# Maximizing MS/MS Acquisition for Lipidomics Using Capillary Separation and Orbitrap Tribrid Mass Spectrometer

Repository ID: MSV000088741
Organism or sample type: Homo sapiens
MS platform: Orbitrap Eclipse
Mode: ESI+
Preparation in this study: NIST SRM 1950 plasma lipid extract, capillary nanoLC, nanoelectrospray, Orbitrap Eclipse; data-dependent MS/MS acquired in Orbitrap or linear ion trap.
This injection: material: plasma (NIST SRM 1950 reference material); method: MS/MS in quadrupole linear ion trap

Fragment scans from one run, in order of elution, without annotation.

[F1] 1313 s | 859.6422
{"ms2": [[81.044, 2], [86.118, 2], [119.018, 9], [184.058, 19], [185.012, 5], [263.132, 3], [301.028, 9], [413.347, 100], [414.271, 3], [427.272, 3], [428.011, 2], [441.312, 7], [469.263, 16], [599.590, 26], [616.823, 2], [618.466, 3], [714.668, 2]]}

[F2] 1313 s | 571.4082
{"ms2": [[66.914, 7], [82.952, 6], [85.103, 7], [95.019, 14], [108.985, 8], [111.139, 10], [113.043, 9], [121.076, 5], [124.047, 6], [125.068, 100], [133.110, 6], [147.097, 5], [179.142, 5], [459.326, 7], [469.416, 98], [515.204, 17], [515.530, 15], [553.357, 12]]}

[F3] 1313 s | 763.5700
{"ms2": [[184.033, 3], [339.289, 4], [361.114, 3], [365.259, 36], [421.296, 28], [643.590, 38], [703.605, 100]]}

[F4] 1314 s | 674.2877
{"ms2": [[81.064, 15], [83.013, 11], [86.028, 8], [95.006, 15], [97.090, 12], [109.054, 18], [184.135, 100], [196.027, 7], [267.220, 11], [292.301, 95], [310.248, 57], [375.967, 20], [381.929, 8], [419.888, 10], [423.707, 7], [465.964, 7], [507.733, 7], [550.093, 7]]}

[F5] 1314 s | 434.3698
{"ms2": [[69.085, 26], [71.054, 46], [81.049, 29], [83.045, 40], [85.080, 34], [97.071, 38], [119.097, 41], [120.082, 25], [123.095, 71], [148.915, 31], [151.083, 36], [167.009, 75], [167.983, 43], [184.145, 22], [202.082, 100], [216.256, 45], [284.144, 26], [334.705, 26]]}

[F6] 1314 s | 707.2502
{"ms2": [[93.106, 4], [182.946, 3], [184.166, 16], [202.093, 3], [230.178, 100], [231.151, 4], [358.256, 3], [427.303, 9], [451.331, 3], [469.373, 5], [471.038, 3], [476.379, 3], [532.237, 4], [571.117, 3], [607.440, 4], [647.226, 6], [689.684, 5], [690.245, 24]]}

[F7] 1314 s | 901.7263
{"ms2": [[86.089, 3], [95.070, 4], [184.030, 3], [247.243, 4], [308.989, 3], [386.122, 3], [453.277, 9], [454.362, 5], [455.308, 18], [455.651, 13], [469.336, 100], [469.877, 5], [471.081, 4], [502.409, 5], [624.652, 7], [625.064, 5], [718.482, 4], [842.962, 3]]}

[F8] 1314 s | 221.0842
{"ms2": [[56.995, 6], [68.999, 4], [72.976, 24], [74.966, 8], [83.038, 3], [90.998, 21], [92.068, 4], [93.029, 13], [96.997, 4], [109.052, 3], [121.043, 6], [123.098, 4], [135.109, 4], [149.059, 100], [166.925, 5], [177.039, 8], [180.967, 4], [209.097, 8]]}

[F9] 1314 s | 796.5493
{"ms2": [[86.118, 4], [184.025, 100], [234.186, 3], [269.250, 2], [325.664, 3], [349.170, 3], [373.913, 2], [418.978, 2], [467.516, 5], [469.175, 2], [565.145, 2], [595.138, 2], [595.475, 2], [613.570, 12], [653.109, 2], [653.472, 2], [737.602, 5], [778.426, 3]]}

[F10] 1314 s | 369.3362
{"ms2": [[56.969, 14], [66.991, 4], [73.007, 7], [81.073, 4], [85.067, 3], [91.071, 7], [94.987, 3], [99.062, 7], [127.150, 7], [149.009, 88], [166.992, 81], [225.014, 7], [281.145, 17], [282.935, 6], [298.949, 100], [299.791, 2], [327.184, 22], [354.203, 4]]}

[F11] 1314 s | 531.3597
{"ms2": [[102.118, 100], [104.033, 10], [105.064, 16], [119.145, 22], [133.019, 15], [306.912, 24], [307.962, 10], [363.124, 29], [364.185, 99], [367.339, 87], [370.217, 12], [371.304, 11], [385.391, 25], [403.005, 12], [419.338, 16], [420.380, 36], [473.420, 13], [476.343, 10]]}

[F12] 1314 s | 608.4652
{"ms2": [[86.081, 6], [104.133, 85], [184.035, 100], [257.983, 3], [425.465, 3], [590.548, 27]]}

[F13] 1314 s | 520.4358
{"ms2": [[57.043, 2], [60.021, 2], [74.032, 26], [86.040, 4], [102.129, 6], [104.015, 58], [159.006, 4], [160.010, 2], [163.081, 3], [165.082, 10], [184.109, 100], [383.417, 3], [429.396, 33], [502.343, 12]]}

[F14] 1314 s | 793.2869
{"ms2": [[69.022, 21], [70.057, 4], [70.997, 4], [84.046, 4], [86.032, 100], [86.977, 6], [95.081, 3], [96.977, 4], [109.131, 3], [112.010, 5], [130.067, 13], [216.233, 4], [237.276, 3], [522.177, 4], [528.014, 2], [546.064, 9], [590.080, 3], [742.223, 3]]}

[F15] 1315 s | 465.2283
{"ms2": [[56.970, 5], [69.083, 3], [71.080, 4], [72.945, 5], [81.027, 4], [83.058, 3], [85.048, 3], [123.073, 4], [165.118, 6], [353.241, 12], [360.041, 5], [360.949, 9], [361.956, 17], [383.152, 3], [405.452, 3], [409.388, 100], [430.340, 11], [432.057, 8]]}

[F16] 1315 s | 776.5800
{"ms2": [[68.003, 6], [68.985, 12], [81.024, 2], [86.031, 52], [87.029, 3], [95.036, 3], [130.028, 3], [146.953, 13], [184.086, 100], [216.192, 6], [475.831, 2], [490.033, 3], [545.989, 2], [571.566, 9], [593.460, 48], [717.547, 18]]}

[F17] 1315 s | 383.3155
{"ms2": [[56.924, 99], [67.035, 51], [71.005, 100], [81.007, 52], [83.082, 33], [85.037, 73], [95.068, 81], [97.064, 62], [109.142, 52], [111.107, 33], [112.991, 40], [123.043, 37], [159.065, 34], [173.108, 61], [197.148, 31], [213.035, 25], [327.053, 72], [365.281, 27]]}

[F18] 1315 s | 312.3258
{"ms2": [[56.987, 79], [59.990, 17], [69.051, 23], [71.019, 16], [73.042, 24], [91.055, 32], [95.106, 20], [96.915, 18], [121.087, 16], [123.111, 15], [221.047, 28], [222.093, 88], [224.923, 29], [226.109, 30], [239.137, 55], [240.088, 100], [249.123, 28], [267.145, 28]]}

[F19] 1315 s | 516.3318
{"ms2": [[74.043, 5], [85.033, 7], [95.087, 2], [102.099, 59], [104.093, 3], [119.096, 19], [133.080, 4], [135.156, 3], [262.183, 4], [347.123, 3], [348.203, 8], [355.312, 5], [402.105, 2], [403.181, 21], [404.252, 65], [457.350, 5], [459.291, 14], [460.306, 100]]}

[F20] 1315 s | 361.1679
{"ms2": [[81.053, 9], [94.983, 5], [197.064, 8], [198.061, 10], [212.919, 21], [213.958, 20], [216.107, 10], [228.952, 47], [229.949, 100], [231.907, 10], [246.990, 7], [247.859, 8], [279.076, 8], [280.049, 29], [296.038, 30], [327.302, 6], [344.180, 6], [345.006, 5]]}

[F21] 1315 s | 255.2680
{"ms2": [[55.004, 42], [56.961, 100], [69.048, 87], [71.031, 33], [83.073, 51], [85.072, 20], [95.080, 28], [97.123, 44], [109.057, 22], [121.128, 21], [123.073, 20], [135.178, 20], [137.157, 22], [157.084, 20], [158.978, 21], [171.119, 30], [199.056, 82], [237.162, 33]]}

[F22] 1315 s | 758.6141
{"ms2": [[86.053, 4], [95.119, 3], [184.081, 100], [185.062, 4], [239.157, 3], [264.307, 7], [265.156, 5], [266.195, 2], [282.333, 4], [339.347, 34], [340.202, 47], [341.268, 29], [400.340, 3], [577.526, 3], [603.558, 4], [604.626, 11], [605.663, 55], [665.677, 2]]}

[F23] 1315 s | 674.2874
{"ms2": [[80.974, 12], [184.033, 100], [184.974, 10], [198.186, 16], [355.359, 9], [376.020, 43], [383.757, 37], [397.820, 9], [398.705, 16], [419.952, 53], [425.749, 42], [440.768, 11], [467.902, 50], [508.112, 12], [509.931, 51], [524.976, 27], [551.941, 51], [583.952, 11]]}

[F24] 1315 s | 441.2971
{"ms2": [[56.927, 35], [58.949, 46], [95.069, 39], [98.962, 100], [102.135, 77], [123.164, 33], [159.026, 60], [202.005, 62], [216.087, 39], [217.042, 30], [234.132, 43], [285.222, 33], [334.681, 30], [335.314, 68], [353.214, 34], [382.334, 49], [392.104, 38], [424.336, 33]]}

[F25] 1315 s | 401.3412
{"ms2": [[57.010, 4], [71.049, 4], [72.982, 12], [81.029, 4], [91.074, 10], [95.110, 5], [99.034, 57], [149.033, 27], [167.038, 17], [221.034, 51], [223.126, 5], [225.001, 100], [227.017, 16], [239.050, 69], [281.091, 5], [295.142, 59], [299.047, 31], [313.073, 22]]}

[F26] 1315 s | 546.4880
{"ms2": [[71.076, 5], [83.003, 8], [86.002, 8], [88.987, 10], [100.062, 100], [104.094, 75], [133.142, 8], [146.978, 7], [164.949, 5], [184.080, 49], [291.184, 18], [403.310, 6], [431.425, 5], [487.324, 42], [490.354, 5], [528.393, 9], [528.717, 8], [529.203, 6]]}

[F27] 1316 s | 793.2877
{"ms2": [[68.938, 19], [70.023, 5], [70.999, 6], [84.068, 4], [85.979, 100], [87.070, 26], [95.103, 4], [112.127, 3], [130.023, 12], [131.103, 4], [184.059, 17], [546.043, 3], [546.925, 3], [547.259, 4], [591.174, 5], [611.546, 12], [735.429, 4], [743.409, 5]]}

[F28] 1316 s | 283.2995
{"ms2": [[54.985, 32], [55.925, 9], [56.989, 28], [57.974, 9], [68.948, 47], [69.955, 12], [71.029, 13], [72.078, 7], [83.100, 31], [88.081, 53], [89.074, 20], [97.104, 14], [98.129, 9], [101.978, 8], [142.027, 100], [143.108, 96], [266.282, 5], [266.958, 5]]}

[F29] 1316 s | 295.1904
{"ms2": [[56.973, 10], [69.041, 3], [71.047, 12], [72.989, 22], [81.106, 2], [83.106, 2], [85.052, 3], [91.124, 22], [95.030, 3], [97.075, 2], [109.126, 2], [123.063, 2], [137.027, 2], [221.157, 3], [225.022, 100], [226.967, 16], [229.011, 3], [277.143, 3]]}

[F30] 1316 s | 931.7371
{"ms2": [[85.930, 2], [103.970, 3], [124.150, 3], [184.068, 6], [428.720, 2], [469.354, 100], [469.906, 8], [485.418, 31], [487.713, 3], [495.435, 3], [521.893, 3], [545.449, 2], [576.907, 3], [581.981, 5], [606.230, 3], [636.304, 2], [649.556, 3], [699.120, 4]]}
